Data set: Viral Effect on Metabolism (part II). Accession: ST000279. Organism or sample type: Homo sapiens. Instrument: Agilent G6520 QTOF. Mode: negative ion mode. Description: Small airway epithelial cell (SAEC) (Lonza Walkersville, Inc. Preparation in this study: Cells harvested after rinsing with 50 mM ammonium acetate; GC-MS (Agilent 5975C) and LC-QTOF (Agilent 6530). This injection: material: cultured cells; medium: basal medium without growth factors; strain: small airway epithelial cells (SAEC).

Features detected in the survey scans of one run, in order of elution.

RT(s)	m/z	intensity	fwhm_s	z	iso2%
914	195.035	9.0e2	19	-	-
915	193.054	2.4e3	278	-	-
915	473.283	2.4e3	126	-	-
915	202.054	1.8e3	24	-	-
915	171.138	1.8e3	170	-	-
915	209.069	1.5e3	32	-	-
915	176.978	9.7e2	10	-	-
916	230.991	1.3e3	12	-	-
916	271.080	1.1e3	41	-	-
916	592.328	1.0e3	42	-	-
916	471.268	1.0e3	7	-	-
916	404.231	9.6e2	94	-	-
917	174.059	2.1e3	28	-	-
917	414.252	1.4e3	85	-	-
917	291.099	1.3e3	16	-	-
917	418.252	1.3e3	46	-	-
917	583.349	1.0e3	10	-	-
917	327.017	8.8e2	16	-	-
918	366.986	1.7e3	11	-	-
918	255.026	1.5e3	26	-	-
918	475.299	1.3e3	104	-	-
918	116.072	1.2e3	59	-	-
918	423.278	1.1e3	45	-	-
919	313.052	2.6e3	11	1	22
919	263.040	1.5e3	13	-	-
919	176.930	8.9e2	34	-	-
920	463.283	1.4e3	26	-	-
920	255.023	1.2e3	11	-	-
920	203.067	1.1e3	13	-	-
920	261.069	1.0e3	7	-	-
920	621.359	8.8e2	19	-	-
921	235.181	1.5e3	76	-	-
921	132.999	1.4e3	8	-	-
921	325.174	1.1e3	15	-	-
921	288.974	1.1e3	18	-	-
921	254.023	1.1e3	22	-	-
922	156.948	1.4e3	22	-	-
922	144.067	1.3e3	10	-	-
922	180.994	1.2e3	15	-	-
922	176.982	9.6e2	16	-	-
922	488.279	9.3e2	16	-	-
923	344.015	2.5e3	6	-	-
923	591.334	1.4e3	83	-	-
923	297.201	9.9e2	52	-	-
923	501.260	9.7e2	22	-	-
923	292.892	8.8e2	22	-	-
924	347.211	1.3e3	76	-	-
924	272.149	1.2e3	11	-	-
924	128.035	1.2e3	14	-	-
925	188.939	2.3e3	60	-	-
925	230.990	1.4e3	9	-	-
925	339.030	1.0e3	7	-	-
926	157.123	2.5e3	350	-	-
926	608.382	1.3e3	65	-	-
926	253.215	9.3e2	23	-	-
926	375.181	8.8e2	28	-	-
927	173.083	1.4e3	12	-	-
927	261.129	1.1e3	16	-	-
927	255.027	1.0e3	10	-	-
927	517.294	1.0e3	9	-	-
928	325.019	1.3e3	8	-	-
928	253.071	1.0e3	17	-	-
929	130.993	2.5e3	18	-	-
929	365.232	1.5e3	24	-	-
929	145.051	1.2e3	11	-	-
929	211.060	9.8e2	15	-	-
930	624.406	1.1e3	71	-	-
930	217.104	9.1e2	13	-	-
931	187.097	2.0e3	13	-	-
931	450.314	1.3e3	25	-	-
931	325.174	1.0e3	6	-	-
931	255.023	8.9e2	12	-	-
932	308.076	9.4e2	35	-	-
933	613.139	2.3e3	11	1	-
933	445.289	9.3e2	14	-	-
934	194.941	1.6e3	10	-	-
934	300.048	1.1e3	11	-	-
934	170.972	1.0e3	5	-	-
936	236.987	1.9e3	9	-	-
937	474.286	9.7e2	14	-	-
938	263.036	1.2e3	11	-	-
938	68.051	1.0e3	9	-	-
939	190.018	1.1e3	9	-	-
939	450.306	1.1e3	5	-	-
942	210.914	1.3e3	36	-	-
942	385.092	9.0e2	22	-	-
943	230.994	1.3e3	10	-	-
943	115.077	1.0e3	18	-	-
944	302.534	1.1e3	9	-	-
944	666.010	9.1e2	10	-	-
944	271.083	9.1e2	84	-	-
945	418.255	8.9e2	24	-	-
946	644.028	2.1e3	10	1	-
946	325.018	1.2e3	20	-	-
946	255.025	1.0e3	24	-	-
948	319.046	1.2e3	10	-	-
948	583.344	1.1e3	82	-	-
948	281.248	1.1e3	29	-	-
948	1177.235	1.0e3	13	-	-
949	180.991	1.3e3	18	-	-
